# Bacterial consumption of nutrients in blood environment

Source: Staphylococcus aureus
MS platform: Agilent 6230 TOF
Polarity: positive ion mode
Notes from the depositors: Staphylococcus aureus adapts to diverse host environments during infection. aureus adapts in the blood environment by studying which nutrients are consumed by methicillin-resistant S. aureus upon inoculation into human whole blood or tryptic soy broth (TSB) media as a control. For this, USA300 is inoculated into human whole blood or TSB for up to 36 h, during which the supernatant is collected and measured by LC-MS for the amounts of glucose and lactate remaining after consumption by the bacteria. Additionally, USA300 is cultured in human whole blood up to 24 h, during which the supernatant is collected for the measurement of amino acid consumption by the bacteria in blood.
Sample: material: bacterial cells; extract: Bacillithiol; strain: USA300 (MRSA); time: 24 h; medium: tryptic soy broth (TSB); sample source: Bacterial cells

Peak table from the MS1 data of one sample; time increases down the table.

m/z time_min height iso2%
169.160 1.14 5.1e4 -
453.327 1.14 3.7e4 -
380.343 1.14 3.4e4 -
169.124 1.14 3.2e4 -
637.410 1.14 2.8e4 -
457.351 1.14 2.7e4 -
421.359 1.14 2.6e4 -
165.147 1.14 2.2e4 -
309.231 1.14 1.5e4 -
203.165 1.14 1.4e4 -
361.240 1.14 1.2e4 -
340.234 1.15 5.2e4 -
73.065 1.15 5.0e4 -
185.154 1.15 4.4e4 -
193.160 1.15 4.2e4 -
299.192 1.15 3.8e4 -
155.142 1.15 3.7e4 -
209.109 1.15 3.3e4 -
157.127 1.15 2.8e4 -
129.056 1.15 1.8e4 -
93.091 1.15 1.7e4 -
739.543 1.15 1.4e4 -
300.204 1.15 1.3e4 -
487.365 1.17 5.2e4 -
141.093 1.17 4.0e4 -
549.085 1.17 1.3e4 -
823.219 1.17 1.1e4 -
141.128 1.19 5.1e4 -
468.395 1.19 5.0e4 -
209.159 1.19 4.8e4 -
279.101 1.19 4.5e4 -
451.366 1.19 4.4e4 -
125.095 1.19 4.2e4 -
1061.491 1.19 4.1e4 81
266.238 1.19 3.3e4 -
115.118 1.19 3.1e4 -
98.096 1.19 2.9e4 -
57.070 1.19 2.8e4 -
369.251 1.19 2.7e4 -
1005.433 1.19 2.7e4 79
184.172 1.19 2.6e4 -
103.091 1.19 2.3e4 -
753.549 1.19 2.0e4 -
517.257 1.19 1.9e4 -
312.118 1.19 1.6e4 -
1117.553 1.19 1.5e4 -
83.060 1.19 1.4e4 -
713.094 1.19 1.4e4 -
71.050 1.19 1.3e4 -
70.067 1.19 1.3e4 -
1119.554 1.19 1.3e4 -
417.047 1.19 1.3e4 -
358.987 1.19 1.0e4 -
131.108 1.20 4.9e4 -
461.283 1.20 4.7e4 -
107.106 1.20 4.6e4 -
531.392 1.20 3.1e4 -
321.234 1.20 3.0e4 -
202.182 1.20 2.4e4 -
312.237 1.20 2.4e4 -
559.522 1.20 2.3e4 -
55.029 1.20 2.1e4 -
202.218 1.20 1.9e4 -
406.331 1.20 1.9e4 -
110.061 1.20 1.8e4 -
532.395 1.20 1.8e4 -
440.222 1.20 1.7e4 -
142.124 1.20 1.5e4 -
366.173 1.20 1.5e4 -
350.155 1.20 1.4e4 -
490.230 1.20 1.2e4 -
512.421 1.22 5.2e4 -
73.028 1.22 5.0e4 -
114.055 1.22 4.5e4 -
232.160 1.22 4.4e4 -
242.130 1.22 3.5e4 -
132.103 1.22 3.2e4 -
495.394 1.22 2.8e4 -
263.191 1.22 2.4e4 -
526.434 1.22 2.3e4 -
575.414 1.22 2.1e4 -
225.114 1.22 1.7e4 -
435.212 1.22 1.7e4 -
448.261 1.22 1.6e4 -
393.219 1.22 1.5e4 -
306.168 1.22 1.4e4 -
410.202 1.22 1.3e4 -
430.250 1.22 1.3e4 -
767.565 1.22 1.2e4 -
565.368 1.22 1.2e4 -
580.321 1.22 1.1e4 -
128.111 1.24 4.3e4 -
116.069 1.24 3.3e4 -
203.167 1.24 2.1e4 -
485.269 1.24 1.7e4 -
355.131 1.24 1.6e4 -
186.148 1.25 3.5e4 -
299.265 1.25 3.1e4 -
570.460 1.25 2.2e4 -
205.073 1.25 2.1e4 -
